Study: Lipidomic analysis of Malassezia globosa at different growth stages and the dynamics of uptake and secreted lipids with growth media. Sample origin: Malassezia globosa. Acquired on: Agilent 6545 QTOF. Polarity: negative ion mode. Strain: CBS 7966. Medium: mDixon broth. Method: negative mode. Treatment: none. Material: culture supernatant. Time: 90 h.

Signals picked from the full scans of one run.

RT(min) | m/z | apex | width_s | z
0.24 | 264.967 | 1.0e3 | 4 | -
0.26 | 127.897 | 9.7e2 | 2 | -
0.30 | 104.997 | 1.1e3 | 4 | -
0.34 | 157.015 | 1.2e3 | 7 | -
0.34 | 114.936 | 1.1e3 | 2 | -
0.37 | 109.041 | 1.9e3 | 3 | -
0.38 | 221.024 | 1.2e3 | 10 | -
0.45 | 177.017 | 1.3e3 | 6 | -
0.45 | 176.020 | 1.3e3 | 7 | -
0.46 | 138.860 | 1.0e3 | 3 | -
0.46 | 180.923 | 1.1e3 | 7 | -
0.49 | 172.830 | 2.4e3 | 17 | -
0.49 | 195.811 | 1.0e3 | 1 | -
0.61 | 179.013 | 1.1e3 | 2 | -
0.65 | 197.963 | 1.1e3 | 2 | -
0.65 | 134.036 | 1.1e3 | 7 | -
0.65 | 133.041 | 1.1e3 | 2 | -
0.65 | 163.908 | 1.0e3 | 2 | -
0.66 | 218.932 | 1.2e3 | 5 | -
0.66 | 216.935 | 1.1e3 | 2 | -
0.66 | 180.973 | 1.0e3 | 3 | -
0.67 | 155.874 | 1.9e3 | 5 | -
0.67 | 1178.650 | 2.2e3 | 3 | 1
0.67 | 1485.822 | 1.1e3 | 3 | 1
0.67 | 1117.587 | 1.1e3 | 3 | 1
0.67 | 1189.644 | 9.7e2 | 4 | 1
0.68 | 1353.750 | 2.4e3 | 3 | 1
0.68 | 1045.565 | 2.0e3 | 3 | 1
0.68 | 1397.777 | 1.9e3 | 3 | 1
0.68 | 1441.802 | 1.8e3 | 3 | 1
0.68 | 807.424 | 1.6e3 | 3 | 1
0.68 | 710.910 | 1.3e3 | 3 | -
0.68 | 709.912 | 1.3e3 | 3 | -
0.68 | 1145.622 | 9.9e2 | 2 | -
0.68 | 1337.719 | 9.6e2 | 3 | -
0.68 | 851.450 | 9.4e2 | 4 | 1
0.68 | 622.946 | 2.2e3 | 2 | -
0.68 | 1249.668 | 1.7e3 | 3 | 1
0.68 | 957.514 | 1.5e3 | 3 | 1
0.68 | 754.864 | 1.3e3 | 3 | 1
0.68 | 150.941 | 1.2e3 | 3 | -
0.68 | 774.905 | 1.2e3 | 2 | -
0.68 | 1205.640 | 1.1e3 | 4 | 1
0.69 | 682.913 | 2.4e3 | 2 | 1
0.69 | 648.946 | 2.2e3 | 3 | 1
0.69 | 719.372 | 1.9e3 | 3 | 1
0.69 | 675.347 | 1.8e3 | 3 | -
0.69 | 742.879 | 1.8e3 | 2 | -
0.69 | 608.932 | 1.7e3 | 3 | 1
0.69 | 119.025 | 1.7e3 | 7 | -
0.69 | 1161.613 | 1.6e3 | 4 | 1
0.69 | 763.399 | 1.5e3 | 4 | 1
0.69 | 662.870 | 1.3e3 | 2 | 1
0.69 | 199.024 | 1.2e3 | 3 | -
0.69 | 1293.693 | 1.1e3 | 3 | -
0.69 | 1001.539 | 1.1e3 | 4 | 1
0.70 | 708.912 | 2.3e3 | 3 | -
0.70 | 339.201 | 2.1e3 | 5 | -
0.70 | 668.896 | 2.1e3 | 2 | -
0.70 | 288.987 | 2.1e3 | 2 | -
0.70 | 634.930 | 2.1e3 | 4 | 1
0.70 | 215.005 | 1.9e3 | 8 | -
0.70 | 274.972 | 1.5e3 | 3 | -
0.70 | 728.863 | 1.3e3 | 2 | 1
0.70 | 334.939 | 1.1e3 | 3 | -
0.70 | 768.878 | 1.0e3 | 3 | 1
0.70 | 860.874 | 9.5e2 | 3 | 1
0.70 | 157.872 | 1.6e3 | 5 | -
0.70 | 631.319 | 1.0e3 | 4 | 1
0.71 | 128.035 | 1.3e3 | 4 | -
0.71 | 157.014 | 1.1e3 | 9 | -
0.71 | 957.967 | 9.5e2 | 6 | -
0.71 | 107.025 | 1.9e3 | 6 | -
0.71 | 109.041 | 1.7e3 | 6 | -
0.71 | 182.988 | 1.3e3 | 6 | -
0.71 | 113.025 | 1.1e3 | 4 | -
0.72 | 182.979 | 1.7e3 | 6 | -
0.72 | 116.026 | 1.4e3 | 10 | -
0.72 | 165.056 | 1.3e3 | 4 | -
0.72 | 311.170 | 2.0e3 | 5 | -
0.72 | 115.021 | 1.6e3 | 3 | -
0.72 | 174.002 | 1.2e3 | 2 | -
0.73 | 197.963 | 1.3e3 | 2 | -
0.73 | 105.017 | 1.0e3 | 3 | -
0.74 | 173.082 | 1.7e3 | 2 | -
0.74 | 205.014 | 1.5e3 | 2 | -
0.74 | 203.034 | 1.1e3 | 1 | -
0.74 | 161.004 | 9.7e2 | 2 | -
0.75 | 178.019 | 1.3e3 | 2 | -
0.75 | 170.833 | 1.1e3 | 4 | -
0.75 | 179.014 | 1.1e3 | 3 | -
0.75 | 135.005 | 9.5e2 | 3 | -
0.75 | 132.013 | 1.8e3 | 2 | -
0.76 | 221.800 | 1.6e3 | 4 | -
0.76 | 167.836 | 1.3e3 | 4 | -
0.76 | 223.798 | 2.3e3 | 4 | -
0.76 | 169.834 | 1.1e3 | 5 | -
0.77 | 1205.641 | 9.6e2 | 4 | -
0.77 | 341.036 | 1.1e3 | 4 | -
0.77 | 315.039 | 1.0e3 | 3 | -
0.78 | 708.913 | 1.8e3 | 3 | 1
0.78 | 460.272 | 1.6e3 | 10 | -
0.78 | 1265.697 | 1.3e3 | 5 | 1
0.78 | 289.989 | 1.2e3 | 4 | -
0.78 | 1309.723 | 9.5e2 | 5 | 1
0.78 | 682.913 | 2.1e3 | 3 | 1
0.78 | 131.072 | 1.6e3 | 6 | -
0.78 | 742.879 | 1.5e3 | 4 | -
0.78 | 1221.671 | 1.3e3 | 4 | -
0.78 | 763.398 | 1.3e3 | 4 | -
0.78 | 807.425 | 1.3e3 | 3 | 1
0.78 | 1353.751 | 1.1e3 | 4 | -
0.79 | 289.041 | 1.8e3 | 3 | -
0.79 | 622.947 | 1.3e3 | 4 | 1
0.79 | 648.946 | 1.3e3 | 3 | 1
0.79 | 401.038 | 1.0e3 | 2 | -
0.80 | 348.954 | 2.2e3 | 3 | 1
0.80 | 1177.644 | 1.6e3 | 4 | -
0.80 | 768.879 | 1.1e3 | 3 | 1
0.80 | 125.097 | 2.1e3 | 4 | -
0.80 | 195.811 | 1.6e3 | 5 | -
0.80 | 439.009 | 1.3e3 | 2 | -
0.80 | 710.981 | 1.0e3 | 3 | -
0.81 | 230.021 | 1.2e3 | 5 | -
0.81 | 197.808 | 1.0e3 | 3 | -
0.81 | 359.983 | 1.4e3 | 3 | -
0.81 | 617.045 | 1.4e3 | 4 | 1
0.82 | 392.011 | 1.3e3 | 6 | -
0.82 | 558.023 | 1.3e3 | 3 | -
0.82 | 545.005 | 1.1e3 | 3 | -
0.82 | 636.963 | 1.1e3 | 3 | -
0.82 | 434.020 | 2.0e3 | 5 | -
0.82 | 696.929 | 1.4e3 | 5 | -
0.82 | 121.040 | 1.1e3 | 4 | -
0.82 | 264.967 | 1.1e3 | 7 | -
0.82 | 562.018 | 1.0e3 | 3 | -
0.82 | 669.024 | 9.9e2 | 3 | -
0.82 | 788.874 | 9.8e2 | 2 | -
0.83 | 107.025 | 1.9e3 | 4 | -
0.83 | 671.011 | 1.4e3 | 3 | -
0.83 | 390.013 | 1.2e3 | 5 | -
0.83 | 419.023 | 1.0e3 | 3 | -
0.83 | 322.028 | 2.3e3 | 3 | -
0.83 | 439.004 | 2.2e3 | 3 | -
0.83 | 346.006 | 2.1e3 | 3 | -
0.83 | 673.009 | 1.6e3 | 3 | -
0.83 | 409.002 | 1.6e3 | 3 | -
0.83 | 530.112 | 1.5e3 | 2 | -
0.83 | 927.597 | 1.5e3 | 2 | 1
0.83 | 122.034 | 1.3e3 | 4 | -
0.83 | 722.929 | 1.2e3 | 3 | -
0.83 | 183.103 | 1.2e3 | 4 | -
0.83 | 463.016 | 1.1e3 | 5 | -
0.83 | 772.316 | 1.1e3 | 5 | -
0.83 | 263.049 | 1.1e3 | 4 | -
0.83 | 672.011 | 1.1e3 | 2 | -
0.83 | 406.015 | 1.0e3 | 5 | -
0.83 | 269.140 | 9.9e2 | 5 | -
0.83 | 675.006 | 9.9e2 | 3 | -
0.84 | 378.993 | 2.6e3 | 3 | -
0.84 | 407.004 | 2.1e3 | 3 | -
0.84 | 957.607 | 1.8e3 | 2 | 1
0.84 | 408.005 | 1.2e3 | 5 | -
0.84 | 322.043 | 1.2e3 | 3 | -
0.84 | 421.003 | 1.1e3 | 3 | -
0.84 | 122.024 | 1.1e3 | 3 | -
0.84 | 591.154 | 1.1e3 | 3 | -
0.84 | 219.059 | 1.1e3 | 4 | -
0.84 | 532.109 | 9.4e2 | 1 | -
0.85 | 393.007 | 2.6e3 | 4 | -
0.85 | 249.052 | 2.5e3 | 3 | -
0.85 | 768.305 | 2.2e3 | 4 | 1
0.85 | 490.105 | 2.1e3 | 2 | -
0.85 | 527.299 | 1.9e3 | 2 | -
0.85 | 219.042 | 1.5e3 | 4 | -
0.85 | 507.314 | 1.5e3 | 3 | -
0.85 | 423.277 | 1.4e3 | 3 | -
0.85 | 139.113 | 1.2e3 | 2 | -
0.85 | 532.290 | 1.2e3 | 3 | -
0.85 | 208.098 | 1.1e3 | 3 | -
0.85 | 1416.899 | 1.1e3 | 2 | 1
0.85 | 148.040 | 1.0e3 | 3 | -
0.85 | 937.598 | 2.3e3 | 2 | 1
0.85 | 169.124 | 2.3e3 | 2 | -
0.85 | 481.116 | 2.1e3 | 2 | -
0.85 | 438.014 | 1.9e3 | 5 | -
0.85 | 385.004 | 1.7e3 | 4 | -
0.85 | 483.113 | 1.3e3 | 2 | -
0.85 | 185.099 | 1.3e3 | 2 | -
0.85 | 1432.869 | 1.1e3 | 2 | 1
0.85 | 488.106 | 1.1e3 | 2 | -
0.85 | 441.006 | 1.0e3 | 3 | -
0.85 | 647.200 | 1.0e3 | 3 | -
0.85 | 633.184 | 9.7e2 | 4 | -
0.86 | 113.097 | 2.6e3 | 2 | -
0.86 | 724.992 | 1.3e3 | 4 | 1
0.86 | 283.156 | 9.5e2 | 3 | -
0.86 | 770.316 | 2.1e3 | 3 | 1
0.86 | 790.497 | 1.1e3 | 3 | -
0.86 | 776.478 | 1.0e3 | 3 | -
0.87 | 225.113 | 1.1e3 | 3 | -
0.87 | 756.894 | 1.1e3 | 5 | -
0.87 | 897.618 | 2.4e3 | 2 | 1
0.87 | 273.171 | 1.8e3 | 3 | -
0.87 | 109.041 | 1.7e3 | 6 | -
0.87 | 464.991 | 1.5e3 | 2 | -
0.87 | 138.860 | 1.1e3 | 10 | -
0.87 | 935.599 | 9.8e2 | 2 | 1
0.88 | 271.155 | 2.2e3 | 2 | -
0.88 | 290.994 | 1.3e3 | 2 | -
0.88 | 413.994 | 1.1e3 | 2 | -
0.88 | 386.974 | 9.9e2 | 3 | -
0.88 | 411.996 | 1.6e3 | 3 | -
0.88 | 933.584 | 1.1e3 | 3 | 1
0.88 | 467.266 | 1.0e3 | 6 | -
0.88 | 292.992 | 9.5e2 | 2 | -
0.90 | 770.303 | 1.5e3 | 2 | -
0.90 | 489.303 | 9.9e2 | 6 | -
0.90 | 242.177 | 1.8e3 | 2 | -
0.90 | 327.218 | 1.7e3 | 4 | -
0.90 | 925.617 | 1.6e3 | 3 | -
0.90 | 868.560 | 1.4e3 | 2 | 1
0.90 | 915.575 | 1.3e3 | 3 | 1
0.90 | 898.589 | 1.3e3 | 2 | 1
0.90 | 880.573 | 1.3e3 | 2 | -
0.90 | 772.484 | 1.2e3 | 3 | 1
0.90 | 882.578 | 1.2e3 | 3 | -
0.91 | 139.007 | 2.4e3 | 4 | -
0.91 | 435.276 | 2.1e3 | 3 | 1
0.91 | 133.009 | 2.1e3 | 3 | -
0.91 | 876.561 | 1.7e3 | 2 | 1
0.91 | 309.175 | 1.7e3 | 3 | -
0.91 | 421.228 | 1.7e3 | 3 | 1
0.91 | 923.600 | 1.6e3 | 2 | 1
0.91 | 287.187 | 1.6e3 | 2 | -
0.91 | 325.202 | 1.5e3 | 2 | -
0.91 | 813.553 | 1.5e3 | 2 | -
0.91 | 373.261 | 1.2e3 | 2 | -
0.91 | 567.282 | 1.2e3 | 2 | -
0.91 | 183.139 | 1.2e3 | 4 | -
0.91 | 853.526 | 1.1e3 | 2 | -
0.91 | 514.282 | 1.1e3 | 4 | -
0.91 | 349.203 | 1.1e3 | 4 | -
0.91 | 324.184 | 1.0e3 | 2 | -
0.91 | 544.191 | 9.6e2 | 2 | -
0.91 | 321.212 | 9.6e2 | 3 | -
0.91 | 872.589 | 9.5e2 | 2 | 1
0.91 | 523.295 | 9.4e2 | 2 | -
0.91 | 521.274 | 2.6e3 | 2 | 1
0.91 | 884.590 | 2.5e3 | 2 | 1
0.91 | 747.489 | 2.3e3 | 2 | 1
0.91 | 497.295 | 2.1e3 | 3 | -
0.91 | 521.296 | 1.8e3 | 2 | -
0.91 | 479.284 | 1.7e3 | 3 | -
0.91 | 475.268 | 1.6e3 | 4 | -
0.91 | 595.292 | 1.3e3 | 2 | -
0.91 | 914.600 | 1.2e3 | 2 | -
0.91 | 297.154 | 1.1e3 | 3 | -
0.91 | 840.568 | 1.0e3 | 2 | -
0.91 | 397.228 | 1.0e3 | 2 | -
0.91 | 123.012 | 9.8e2 | 2 | -
0.91 | 928.582 | 9.6e2 | 1 | -
0.92 | 293.179 | 2.5e3 | 3 | -
0.92 | 495.297 | 1.6e3 | 3 | -
0.92 | 900.587 | 1.4e3 | 2 | -
0.92 | 353.202 | 1.4e3 | 3 | -
0.92 | 337.206 | 1.3e3 | 4 | -
0.92 | 127.113 | 1.2e3 | 2 | -
0.92 | 371.245 | 1.2e3 | 6 | -
0.92 | 549.288 | 1.2e3 | 2 | -
0.92 | 496.298 | 1.1e3 | 3 | -
0.92 | 113.001 | 1.0e3 | 3 | -
0.92 | 445.279 | 1.9e3 | 3 | -
0.92 | 299.188 | 1.4e3 | 3 | -
0.92 | 204.018 | 1.2e3 | 6 | -
0.92 | 381.232 | 1.1e3 | 4 | -
0.93 | 450.291 | 2.6e3 | 3 | -
0.93 | 971.622 | 1.4e3 | 1 | 1
0.93 | 818.490 | 1.4e3 | 2 | -
0.93 | 606.294 | 1.1e3 | 2 | -
0.93 | 804.473 | 1.1e3 | 2 | -
0.93 | 392.230 | 1.0e3 | 2 | -
0.93 | 632.313 | 9.6e2 | 1 | -
0.93 | 555.294 | 2.5e3 | 2 | 1
0.93 | 338.198 | 1.6e3 | 3 | -
0.93 | 838.585 | 1.5e3 | 2 | -
0.93 | 969.606 | 1.2e3 | 2 | 1
0.93 | 211.115 | 1.0e3 | 2 | -
0.94 | 355.231 | 2.4e3 | 3 | 1
0.94 | 239.130 | 1.1e3 | 3 | -
0.94 | 171.103 | 9.7e2 | 3 | -
0.95 | 539.298 | 1.9e3 | 2 | 1
0.95 | 999.618 | 1.1e3 | 1 | 1
0.95 | 590.299 | 1.1e3 | 3 | -
0.95 | 170.833 | 1.1e3 | 5 | -
0.95 | 223.797 | 1.7e3 | 2 | -
0.95 | 953.613 | 1.1e3 | 4 | -
0.96 | 434.293 | 1.5e3 | 3 | -
0.96 | 359.281 | 1.5e3 | 1 | -
0.96 | 407.319 | 1.5e3 | 2 | -
0.96 | 460.308 | 1.2e3 | 3 | 1
0.96 | 426.266 | 2.4e3 | 3 | -
0.96 | 463.308 | 1.7e3 | 4 | -
0.97 | 941.618 | 2.5e3 | 1 | 1
0.97 | 940.628 | 2.0e3 | 2 | -
0.97 | 474.306 | 9.5e2 | 3 | -
0.97 | 535.323 | 2.4e3 | 3 | -
0.97 | 505.329 | 1.3e3 | 2 | -
0.97 | 606.325 | 1.2e3 | 3 | -
0.97 | 486.283 | 1.0e3 | 3 | -
0.97 | 528.945 | 9.5e2 | 5 | -
0.98 | 935.579 | 1.8e3 | 3 | 1
0.98 | 479.266 | 1.5e3 | 3 | 1
0.98 | 403.250 | 1.3e3 | 5 | -
0.98 | 533.317 | 1.1e3 | 3 | -
0.98 | 911.601 | 9.9e2 | 3 | -
0.98 | 912.611 | 9.8e2 | 2 | -
0.98 | 433.261 | 1.5e3 | 3 | -
0.98 | 1384.885 | 1.4e3 | 2 | -
0.98 | 493.338 | 1.4e3 | 4 | -
0.98 | 257.176 | 1.3e3 | 2 | -
0.98 | 1354.922 | 1.2e3 | 2 | 1
0.99 | 479.309 | 1.1e3 | 2 | -
0.99 | 913.614 | 9.8e2 | 4 | -
1.00 | 520.310 | 2.2e3 | 4 | 1
1.00 | 1390.901 | 1.3e3 | 3 | 1
1.00 | 132.013 | 1.7e3 | 3 | -
1.00 | 637.138 | 1.2e3 | 3 | -
1.01 | 477.270 | 1.0e3 | 2 | -
1.01 | 816.510 | 9.5e2 | 2 | -
1.01 | 326.198 | 1.9e3 | 2 | -
1.01 | 130.017 | 1.7e3 | 5 | -
1.01 | 880.577 | 1.6e3 | 2 | 1
1.01 | 985.637 | 1.5e3 | 2 | 1
1.01 | 947.598 | 1.4e3 | 2 | 1
1.01 | 443.240 | 1.1e3 | 2 | -
1.01 | 933.602 | 1.1e3 | 2 | 1
1.01 | 876.565 | 1.1e3 | 2 | 1
1.01 | 788.482 | 1.1e3 | 2 | -
1.01 | 951.612 | 1.0e3 | 3 | 1
1.02 | 441.243 | 2.5e3 | 3 | -
1.02 | 592.312 | 9.5e2 | 6 | -
1.02 | 205.014 | 2.4e3 | 9 | -
1.02 | 841.547 | 1.2e3 | 2 | -
1.02 | 490.318 | 1.1e3 | 2 | -
1.02 | 130.997 | 1.0e3 | 13 | -
1.03 | 213.130 | 1.3e3 | 3 | -
1.03 | 606.327 | 1.8e3 | 1 | -
1.03 | 495.314 | 1.5e3 | 4 | -
1.03 | 590.317 | 1.4e3 | 4 | -
1.03 | 758.489 | 1.2e3 | 7 | -
1.03 | 572.330 | 1.2e3 | 7 | 1
1.03 | 560.331 | 1.1e3 | 9 | -
1.03 | 724.484 | 1.1e3 | 6 | -
1.04 | 949.615 | 1.4e3 | 4 | -
1.05 | 548.232 | 2.5e3 | 4 | 1
1.05 | 445.073 | 1.7e3 | 4 | -
1.05 | 538.312 | 1.7e3 | 3 | 1
1.05 | 965.610 | 1.2e3 | 4 | 1
1.05 | 445.190 | 1.2e3 | 4 | -
1.05 | 550.203 | 1.1e3 | 4 | -
1.05 | 891.659 | 1.0e3 | 2 | -
1.05 | 1369.308 | 1.0e3 | 4 | -
1.05 | 1368.916 | 2.5e3 | 5 | 1
1.05 | 742.496 | 2.3e3 | 4 | 1
1.05 | 643.439 | 1.6e3 | 2 | -
1.05 | 746.470 | 1.6e3 | 3 | 1
1.05 | 516.296 | 1.5e3 | 8 | -
1.05 | 475.306 | 1.4e3 | 5 | -
1.05 | 870.543 | 1.3e3 | 4 | -
1.05 | 786.521 | 1.2e3 | 4 | -
1.05 | 890.567 | 1.2e3 | 4 | 1
1.05 | 890.710 | 1.1e3 | 2 | -
1.05 | 890.867 | 1.1e3 | 2 | -
1.06 | 975.614 | 1.3e3 | 4 | 1
1.06 | 752.516 | 9.6e2 | 5 | -
1.06 | 1355.927 | 1.1e3 | 4 | 1
1.06 | 473.309 | 1.0e3 | 5 | -
1.06 | 802.517 | 9.7e2 | 7 | -
1.07 | 533.310 | 1.7e3 | 5 | -
1.07 | 715.468 | 1.4e3 | 5 | -
1.07 | 970.643 | 9.3e2 | 2 | -
1.07 | 589.324 | 1.9e3 | 8 | -
1.07 | 520.328 | 1.1e3 | 2 | -
1.07 | 608.321 | 1.1e3 | 5 | 1
1.07 | 496.308 | 1.0e3 | 5 | -
1.08 | 1384.888 | 2.5e3 | 5 | 1
1.08 | 231.161 | 1.2e3 | 3 | -
1.09 | 255.160 | 1.2e3 | 3 | -
1.10 | 477.323 | 1.3e3 | 3 | -
1.11 | 253.145 | 2.4e3 | 3 | -
1.11 | 527.324 | 1.9e3 | 2 | 1
1.11 | 509.276 | 9.4e2 | 3 | -
1.11 | 466.321 | 1.9e3 | 3 | -
1.11 | 573.173 | 1.3e3 | 4 | 1
1.11 | 116.026 | 1.3e3 | 3 | -
1.12 | 109.041 | 1.6e3 | 9 | -
1.12 | 357.229 | 1.5e3 | 5 | -
1.13 | 428.282 | 1.7e3 | 5 | -
1.13 | 393.265 | 1.4e3 | 3 | -
